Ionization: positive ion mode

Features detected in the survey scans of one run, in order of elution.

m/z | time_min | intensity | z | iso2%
530.436 | 16.58 | 1.1e2 | - | -
582.478 | 16.58 | 9.7e1 | - | -
725.607 | 16.58 | 6.7e1 | - | -
431.328 | 16.58 | 6.4e1 | - | -
727.595 | 16.58 | 6.0e1 | - | -
603.504 | 16.59 | 1.6e2 | - | -
532.448 | 16.59 | 1.4e2 | - | -
713.582 | 16.59 | 7.6e1 | - | -
638.641 | 16.59 | 6.3e1 | - | -
368.295 | 16.59 | 5.8e1 | - | -
670.557 | 16.60 | 1.5e2 | - | -
452.393 | 16.60 | 1.3e2 | - | -
642.545 | 16.60 | 1.3e2 | - | -
643.527 | 16.60 | 1.2e2 | - | -
273.165 | 16.60 | 7.6e1 | - | -
555.459 | 16.61 | 1.7e2 | - | -
425.366 | 16.61 | 1.2e2 | - | -
639.524 | 16.61 | 1.1e2 | - | -
516.425 | 16.61 | 9.3e1 | - | -
367.302 | 16.61 | 9.0e1 | - | -
687.561 | 16.61 | 8.6e1 | - | -
725.601 | 16.61 | 7.2e1 | - | -
399.357 | 16.61 | 5.4e1 | - | -
420.346 | 16.61 | 5.0e1 | - | -
659.537 | 16.62 | 1.6e2 | - | -
495.444 | 16.62 | 1.5e2 | - | -
534.478 | 16.62 | 1.3e2 | - | -
616.472 | 16.62 | 1.3e2 | - | -
471.356 | 16.62 | 1.1e2 | - | -
667.548 | 16.62 | 1.1e2 | - | -
581.568 | 16.62 | 9.4e1 | - | -
715.585 | 16.62 | 7.2e1 | - | -
349.285 | 16.62 | 5.0e1 | - | -
921.716 | 16.62 | 5.0e1 | - | -
833.618 | 16.62 | 4.8e1 | - | -
791.599 | 16.62 | 4.7e1 | - | -
599.497 | 16.62 | 1.6e2 | - | -
499.392 | 16.62 | 1.5e2 | - | -
648.603 | 16.62 | 1.4e2 | - | -
448.363 | 16.62 | 1.2e2 | - | -
671.544 | 16.62 | 1.0e2 | - | -
668.195 | 16.62 | 7.8e1 | - | -
381.311 | 16.62 | 7.7e1 | - | -
669.194 | 16.62 | 7.5e1 | - | -
498.488 | 16.62 | 7.4e1 | - | -
429.307 | 16.62 | 7.2e1 | - | -
365.283 | 16.62 | 5.1e1 | - | -
597.511 | 16.63 | 1.6e2 | - | -
598.503 | 16.63 | 1.3e2 | - | -
518.436 | 16.63 | 1.1e2 | - | -
510.482 | 16.63 | 1.0e2 | - | -
695.580 | 16.63 | 7.9e1 | - | -
621.417 | 16.63 | 5.0e1 | - | -
686.571 | 16.64 | 1.4e2 | - | -
698.588 | 16.64 | 1.1e2 | - | -
511.389 | 16.64 | 1.0e2 | - | -
662.641 | 16.64 | 8.4e1 | - | -
523.397 | 16.64 | 8.1e1 | - | -
394.333 | 16.64 | 6.9e1 | - | -
790.582 | 16.64 | 6.4e1 | - | -
402.288 | 16.64 | 5.8e1 | - | -
458.348 | 16.64 | 5.2e1 | - | -
345.238 | 16.64 | 4.5e1 | - | -
542.430 | 16.65 | 1.5e2 | - | -
450.384 | 16.65 | 1.3e2 | - | -
627.527 | 16.65 | 1.2e2 | - | -
366.313 | 16.65 | 9.0e1 | - | -
469.424 | 16.65 | 8.1e1 | - | -
729.585 | 16.65 | 6.7e1 | - | -
920.715 | 16.65 | 3.7e1 | - | -
631.521 | 16.66 | 1.4e2 | - | -
668.572 | 16.66 | 1.2e2 | - | -
500.401 | 16.66 | 7.3e1 | - | -
610.182 | 16.66 | 5.1e1 | - | -
444.334 | 16.66 | 5.1e1 | - | -
355.292 | 16.66 | 4.8e1 | - | -
921.737 | 16.66 | 4.2e1 | - | -
645.539 | 16.67 | 1.4e2 | - | -
730.541 | 16.67 | 6.3e1 | - | -
291.248 | 16.67 | 4.8e1 | - | -
834.619 | 16.67 | 4.2e1 | - | -
414.387 | 16.67 | 3.8e1 | - | -
570.596 | 16.67 | 3.3e1 | - | -
498.395 | 16.67 | 1.6e2 | - | -
468.391 | 16.67 | 1.6e2 | - | -
436.374 | 16.67 | 1.4e2 | - | -
464.400 | 16.67 | 1.2e2 | - | -
553.521 | 16.67 | 1.1e2 | - | -
403.291 | 16.67 | 7.2e1 | - | -
748.573 | 16.67 | 4.8e1 | - | -
412.374 | 16.67 | 4.8e1 | - | -
432.335 | 16.67 | 3.8e1 | - | -
594.576 | 16.68 | 1.5e2 | - | -
749.550 | 16.68 | 8.3e1 | - | -
353.285 | 16.68 | 4.6e1 | - | -
620.586 | 16.69 | 1.6e2 | - | -
423.349 | 16.69 | 1.6e2 | - | -
167.033 | 16.69 | 1.4e2 | - | -
580.568 | 16.69 | 1.3e2 | - | -
478.410 | 16.69 | 1.2e2 | - | -
261.143 | 16.69 | 1.0e2 | - | -
419.342 | 16.69 | 9.9e1 | - | -
533.360 | 16.69 | 6.8e1 | - | -
444.345 | 16.69 | 6.5e1 | - | -
167.031 | 16.70 | 1.5e2 | - | -
450.391 | 16.70 | 1.4e2 | - | -
429.235 | 16.70 | 1.2e2 | - | -
443.328 | 16.70 | 1.0e2 | - | -
502.406 | 16.70 | 9.4e1 | - | -
751.497 | 16.70 | 9.4e1 | - | -
407.329 | 16.70 | 9.1e1 | - | -
488.396 | 16.70 | 8.7e1 | - | -
799.586 | 16.70 | 4.8e1 | - | -
772.590 | 16.70 | 4.8e1 | - | -
512.409 | 16.71 | 1.4e2 | - | -
672.563 | 16.71 | 1.3e2 | - | -
439.384 | 16.71 | 1.2e2 | - | -
415.294 | 16.71 | 1.1e2 | - | -
466.406 | 16.71 | 1.1e2 | - | -
663.579 | 16.71 | 1.0e2 | - | -
568.574 | 16.71 | 9.6e1 | - | -
446.335 | 16.71 | 8.5e1 | - | -
102.086 | 16.71 | 8.3e1 | - | -
397.332 | 16.71 | 8.3e1 | - | -
389.282 | 16.71 | 6.1e1 | - | -
365.282 | 16.71 | 4.3e1 | - | -
730.685 | 16.71 | 4.2e1 | - | -
611.510 | 16.72 | 1.3e2 | - | -
687.578 | 16.72 | 1.1e2 | - | -
486.382 | 16.72 | 9.5e1 | - | -
426.377 | 16.72 | 7.0e1 | - | -
509.365 | 16.72 | 4.8e1 | - | -
598.504 | 16.73 | 1.4e2 | - | -
492.429 | 16.73 | 1.2e2 | - | -
783.581 | 16.73 | 9.8e1 | 1 | -
699.582 | 16.73 | 9.7e1 | - | -
716.542 | 16.73 | 6.5e1 | - | -
765.534 | 16.73 | 5.4e1 | - | -
743.575 | 16.73 | 5.1e1 | - | -
385.283 | 16.73 | 4.4e1 | - | -
336.286 | 16.73 | 4.2e1 | - | -
498.393 | 16.73 | 1.6e2 | - | -
423.353 | 16.73 | 1.5e2 | - | -
425.372 | 16.73 | 1.2e2 | - | -
671.563 | 16.73 | 9.0e1 | - | -
619.572 | 16.73 | 8.3e1 | - | -
389.276 | 16.73 | 7.3e1 | - | -
355.285 | 16.73 | 6.0e1 | - | -
790.581 | 16.73 | 5.9e1 | - | -
731.552 | 16.73 | 5.0e1 | - | -
921.716 | 16.73 | 4.3e1 | - | -
993.813 | 16.73 | 3.6e1 | - | -
1049.857 | 16.73 | 3.1e1 | - | -
566.541 | 16.74 | 1.7e2 | - | -
597.502 | 16.74 | 1.3e2 | - | -
504.418 | 16.74 | 1.2e2 | - | -
788.594 | 16.74 | 8.3e1 | - | -
448.369 | 16.74 | 8.1e1 | - | -
405.310 | 16.74 | 8.0e1 | - | -
377.286 | 16.74 | 7.6e1 | - | -
626.531 | 16.75 | 1.3e2 | - | -
402.286 | 16.75 | 5.1e1 | - | -
633.544 | 16.76 | 1.5e2 | - | -
555.457 | 16.76 | 1.4e2 | - | -
512.403 | 16.76 | 1.3e2 | - | -
623.521 | 16.76 | 1.1e2 | - | -
540.441 | 16.76 | 1.0e2 | - | -
690.633 | 16.76 | 9.9e1 | - | -
394.321 | 16.76 | 9.7e1 | - | -
409.344 | 16.76 | 7.6e1 | - | -
674.638 | 16.76 | 6.4e1 | - | -
648.601 | 16.77 | 1.3e2 | - | -
646.592 | 16.77 | 1.3e2 | - | -
682.566 | 16.77 | 8.6e1 | - | -
726.616 | 16.77 | 8.2e1 | - | -
718.684 | 16.77 | 5.0e1 | - | -
623.449 | 16.77 | 4.0e1 | - | -
592.564 | 16.78 | 1.5e2 | - | -
605.532 | 16.78 | 1.4e2 | - | -
597.488 | 16.78 | 1.4e2 | - | -
424.357 | 16.78 | 1.3e2 | - | -
492.420 | 16.78 | 1.2e2 | - | -
357.258 | 16.78 | 1.2e2 | - | -
641.529 | 16.78 | 1.1e2 | - | -
544.446 | 16.78 | 1.1e2 | - | -
654.556 | 16.78 | 9.4e1 | - | -
381.313 | 16.78 | 9.3e1 | - | -
367.300 | 16.78 | 9.1e1 | - | -
474.381 | 16.78 | 8.8e1 | - | -
460.357 | 16.78 | 8.0e1 | - | -
681.566 | 16.78 | 7.9e1 | - | -
498.494 | 16.78 | 6.3e1 | - | -
755.623 | 16.78 | 5.6e1 | - | -
513.411 | 16.78 | 1.6e2 | 1 | -
515.417 | 16.78 | 1.5e2 | - | -
380.315 | 16.78 | 9.0e1 | - | -
790.594 | 16.78 | 6.2e1 | - | -
729.621 | 16.78 | 5.2e1 | - | -
359.236 | 16.78 | 3.9e1 | - | -
542.430 | 16.79 | 1.6e2 | - | -
541.436 | 16.79 | 1.5e2 | - | -
599.501 | 16.79 | 1.5e2 | - | -
516.428 | 16.79 | 9.6e1 | - | -
377.293 | 16.79 | 7.5e1 | - | -
534.475 | 16.80 | 1.5e2 | - | -
655.543 | 16.80 | 1.3e2 | - | -
425.364 | 16.80 | 1.2e2 | - | -
676.624 | 16.80 | 1.1e2 | - | -
683.554 | 16.80 | 9.2e1 | - | -
526.520 | 16.80 | 8.6e1 | - | -
417.309 | 16.80 | 7.6e1 | - | -
595.589 | 16.80 | 7.2e1 | - | -
924.254 | 16.80 | 5.4e1 | - | -
480.424 | 16.81 | 1.5e2 | - | -
660.632 | 16.81 | 1.0e2 | - | -
511.396 | 16.81 | 8.5e1 | - | -
512.505 | 16.81 | 8.4e1 | - | -
725.598 | 16.81 | 7.9e1 | - | -
742.603 | 16.81 | 7.6e1 | - | -
760.577 | 16.81 | 6.7e1 | - | -
483.450 | 16.81 | 6.6e1 | - | -
786.605 | 16.81 | 4.4e1 | - | -
580.557 | 16.82 | 1.6e2 | - | -
455.392 | 16.82 | 1.5e2 | - | -
659.525 | 16.82 | 1.4e2 | - | -
520.456 | 16.82 | 1.3e2 | - | -
740.621 | 16.82 | 6.3e1 | - | -
389.281 | 16.82 | 5.5e1 | - | -
697.573 | 16.83 | 9.0e1 | - | -
470.449 | 16.83 | 6.8e1 | - | -
733.570 | 16.83 | 6.4e1 | - | -
555.452 | 16.84 | 1.6e2 | - | -
411.355 | 16.84 | 1.0e2 | - | -
415.299 | 16.84 | 9.7e1 | - | -
739.613 | 16.84 | 6.2e1 | - | -
354.281 | 16.84 | 6.0e1 | - | -
413.380 | 16.84 | 5.6e1 | - | -
509.371 | 16.84 | 5.2e1 | - | -
412.372 | 16.84 | 5.2e1 | - | -
642.536 | 16.84 | 1.4e2 | - | -
506.438 | 16.84 | 1.3e2 | - | -
640.549 | 16.84 | 1.3e2 | - | -
669.549 | 16.84 | 1.0e2 | - | -
689.579 | 16.84 | 1.0e2 | - | -
727.599 | 16.84 | 7.1e1 | - | -
621.608 | 16.84 | 6.3e1 | - | -
802.617 | 16.84 | 3.6e1 | - | -
700.561 | 16.85 | 1.4e2 | - | -
568.562 | 16.85 | 1.3e2 | - | -
677.581 | 16.85 | 1.2e2 | - | -
429.311 | 16.85 | 8.2e1 | - | -
533.354 | 16.85 | 7.2e1 | - | -
726.610 | 16.85 | 7.1e1 | - | -
406.327 | 16.85 | 5.3e1 | - | -
382.312 | 16.85 | 4.6e1 | - | -
1039.885 | 16.85 | 4.2e1 | - | -
631.530 | 16.86 | 1.6e2 | - | -
700.573 | 16.86 | 1.6e2 | - | -
511.388 | 16.86 | 1.0e2 | - | -
443.331 | 16.86 | 1.0e2 | - | -
554.451 | 16.86 | 9.7e1 | - | -
744.577 | 16.86 | 8.8e1 | - | -
500.402 | 16.86 | 8.4e1 | - | -
745.583 | 16.86 | 6.8e1 | - | -
389.274 | 16.86 | 6.1e1 | - | -
923.739 | 16.86 | 5.2e1 | - | -
558.461 | 16.87 | 1.4e2 | - | -
702.541 | 16.87 | 1.4e2 | - | -
671.542 | 16.87 | 1.2e2 | - | -
663.605 | 16.87 | 1.1e2 | - | -
397.336 | 16.87 | 6.8e1 | - | -
408.352 | 16.87 | 6.7e1 | - | -
546.466 | 16.88 | 1.6e2 | - | -
583.484 | 16.88 | 1.6e2 | - | -
480.419 | 16.88 | 1.5e2 | - | -
560.477 | 16.88 | 1.5e2 | - | -
515.414 | 16.88 | 1.5e2 | - | -
634.611 | 16.88 | 1.4e2 | - | -
699.584 | 16.88 | 1.0e2 | - | -
695.560 | 16.88 | 9.7e1 | - | -
725.614 | 16.88 | 9.5e1 | - | -
403.292 | 16.88 | 9.3e1 | - | -
446.340 | 16.88 | 7.8e1 | - | -
498.489 | 16.88 | 7.1e1 | - | -
730.677 | 16.88 | 5.0e1 | - | -
385.285 | 16.88 | 4.4e1 | - | -
599.492 | 16.89 | 1.5e2 | - | -
588.521 | 16.89 | 1.4e2 | - | -
541.442 | 16.89 | 1.4e2 | - | -
676.629 | 16.89 | 1.2e2 | - | -
554.544 | 16.89 | 1.1e2 | - | -
712.606 | 16.89 | 9.4e1 | - | -
713.589 | 16.89 | 8.7e1 | - | -
696.573 | 16.89 | 8.0e1 | - | -
217.101 | 16.89 | 6.6e1 | - | -
313.231 | 16.89 | 6.1e1 | - | -
922.734 | 16.89 | 5.5e1 | - | -
431.324 | 16.89 | 5.4e1 | - | -
1057.899 | 16.89 | 3.5e1 | - | -
646.582 | 16.89 | 1.6e2 | - | -
508.458 | 16.89 | 1.5e2 | - | -
629.517 | 16.89 | 1.5e2 | - | -
567.461 | 16.89 | 1.4e2 | - | -
675.570 | 16.89 | 1.2e2 | - | -
789.609 | 16.89 | 6.4e1 | - | -
704.685 | 16.89 | 5.9e1 | - | -
730.541 | 16.89 | 5.5e1 | - | -
396.327 | 16.90 | 1.5e2 | - | -
698.585 | 16.90 | 1.3e2 | - | -
544.460 | 16.90 | 1.1e2 | - | -
667.554 | 16.90 | 1.1e2 | - | -
419.323 | 16.90 | 7.7e1 | - | -
585.485 | 16.91 | 1.5e2 | - | -
492.420 | 16.91 | 1.4e2 | - | -
357.256 | 16.91 | 1.2e2 | - | -
644.510 | 16.91 | 1.1e2 | - | -
737.592 | 16.91 | 5.4e1 | - | -
769.639 | 16.91 | 5.0e1 | - | -
480.411 | 16.92 | 1.4e2 | - | -
394.331 | 16.92 | 8.5e1 | - | -
744.570 | 16.92 | 8.0e1 | - | -
426.385 | 16.92 | 6.8e1 | - | -
772.596 | 16.92 | 5.8e1 | - | -
786.613 | 16.92 | 4.9e1 | - | -
473.364 | 16.93 | 1.6e2 | - | -
641.529 | 16.93 | 1.5e2 | - | -
698.596 | 16.93 | 1.1e2 | - | -
516.425 | 16.93 | 1.0e2 | - | -
850.245 | 16.93 | 9.3e1 | - | -
581.567 | 16.93 | 9.2e1 | - | -
851.247 | 16.93 | 8.4e1 | 1 | 52
512.508 | 16.93 | 6.8e1 | - | -
458.350 | 16.93 | 4.7e1 | - | -
410.347 | 16.94 | 1.3e2 | - | -
514.418 | 16.94 | 8.7e1 | - | -
407.325 | 16.94 | 8.1e1 | - | -
935.734 | 16.94 | 5.0e1 | - | -
925.727 | 16.94 | 4.6e1 | - | -
478.416 | 16.95 | 1.1e2 | - | -
703.553 | 16.95 | 1.1e2 | - | -
382.314 | 16.95 | 4.9e1 | - | -
460.358 | 16.95 | 8.7e1 | - | -
616.571 | 16.95 | 8.6e1 | - | -
922.717 | 16.95 | 5.3e1 | - | -
931.759 | 16.95 | 4.7e1 | - | -
639.540 | 16.96 | 1.4e2 | - | -
715.587 | 16.96 | 8.0e1 | - | -
790.602 | 16.96 | 7.5e1 | - | -
540.155 | 16.96 | 7.1e1 | - | -
533.354 | 16.96 | 6.3e1 | - | -
217.100 | 16.96 | 5.5e1 | - | -
519.132 | 16.96 | 5.4e1 | - | -
557.083 | 16.96 | 4.2e1 | - | -
595.496 | 16.97 | 1.4e2 | - | -
645.537 | 16.97 | 1.3e2 | - | -
516.415 | 16.97 | 8.7e1 | - | -
550.173 | 16.97 | 7.6e1 | - | -
551.174 | 16.97 | 4.6e1 | - | -
638.581 | 16.98 | 1.6e2 | - | -
633.529 | 16.98 | 1.4e2 | - | -
598.497 | 16.98 | 1.4e2 | - | -
651.546 | 16.98 | 1.4e2 | - | -
510.475 | 16.98 | 1.2e2 | - | -
689.574 | 16.98 | 1.1e2 | - | -
146.981 | 16.98 | 4.9e1 | - | -
832.243 | 16.98 | 4.6e1 | - | -
951.762 | 16.98 | 4.3e1 | - | -
552.529 | 16.99 | 1.5e2 | - | -
532.452 | 16.99 | 1.2e2 | - | -
668.562 | 16.99 | 1.1e2 | - | -
369.312 | 16.99 | 7.3e1 | - | -
743.433 | 16.99 | 7.2e1 | - | -
355.288 | 16.99 | 5.0e1 | - | -
389.276 | 16.99 | 5.0e1 | - | -
1084.933 | 16.99 | 3.5e1 | - | -
778.535 | 17.00 | 1.3e2 | - | -
495.448 | 17.00 | 1.3e2 | - | -
716.561 | 17.00 | 8.8e1 | - | -
395.326 | 17.00 | 7.6e1 | - | -
427.294 | 17.00 | 5.0e1 | - | -
511.479 | 17.00 | 1.0e2 | - | -
624.628 | 17.00 | 9.2e1 | - | -
434.350 | 17.00 | 4.9e1 | - | -
336.288 | 17.00 | 4.7e1 | - | -
512.399 | 17.02 | 1.1e2 | - | -
392.298 | 17.02 | 9.4e1 | - | -
704.205 | 17.02 | 9.0e1 | - | -
217.103 | 17.02 | 6.0e1 | - | -
616.471 | 17.03 | 1.3e2 | - | -
595.484 | 17.03 | 1.2e2 | - | -
703.207 | 17.03 | 1.1e2 | - | -
458.351 | 17.03 | 5.7e1 | - | -
413.378 | 17.03 | 5.1e1 | - | -
588.516 | 17.04 | 1.7e2 | - | -
669.551 | 17.04 | 1.4e2 | - | -
643.536 | 17.04 | 1.3e2 | - | -
701.581 | 17.04 | 1.3e2 | - | -
433.344 | 17.04 | 1.1e2 | - | -
443.336 | 17.04 | 1.0e2 | - | -
729.593 | 17.04 | 9.6e1 | - | -
